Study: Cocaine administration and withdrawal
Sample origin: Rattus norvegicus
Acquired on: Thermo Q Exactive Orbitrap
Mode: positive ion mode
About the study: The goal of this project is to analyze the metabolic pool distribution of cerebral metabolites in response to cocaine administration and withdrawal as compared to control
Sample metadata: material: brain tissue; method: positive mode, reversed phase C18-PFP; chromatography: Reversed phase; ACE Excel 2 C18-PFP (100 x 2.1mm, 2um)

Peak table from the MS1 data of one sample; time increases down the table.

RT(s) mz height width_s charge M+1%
328 264.4 1.2e5 2 - -
328 280.2 1.1e5 3 - -
328 605.4 1.0e5 3 1 53
328 272.3 9.6e4 2 - -
328 273.1 4.6e4 3 - -
328 621.2 4.4e4 3 1 62
328 512.3 3.9e4 4 - -
328 511.4 3.0e4 4 - -
328 517.4 2.7e4 7 - -
328 594.1 9.8e4 2 1 51
328 569.2 6.6e4 3 - -
328 353.1 6.1e4 3 - -
328 338.4 3.0e4 6 - -
328 560.0 2.9e4 6 - -
328 700.3 2.7e4 4 - -
328 469.4 4.2e4 4 - -
329 573.4 3.0e4 5 - -
329 353.4 2.9e4 3 - -
329 294.2 2.8e4 3 - -
330 186.2 6.6e4 5 - -
330 282.7 5.3e4 5 - -
330 443.6 4.6e4 5 1 33
330 203.1 4.3e4 4 - -
330 599.9 3.9e4 3 - -
330 385.3 3.6e4 3 - -
330 990.9 3.5e4 3 - -
330 299.3 3.4e4 3 - -
330 482.3 3.4e4 6 - -
330 426.4 3.1e4 3 - -
330 438.4 3.1e4 5 - -
330 487.5 3.0e4 7 - -
330 193.0 2.9e4 7 - -
330 306.2 2.9e4 5 - -
330 430.5 2.7e4 3 - -
330 718.3 9.4e4 10 - -
330 642.3 6.5e4 8 1 52
330 425.4 4.2e4 4 - -
330 333.1 4.1e4 4 - -
330 467.4 3.8e4 2 - -
330 345.4 3.7e4 3 - -
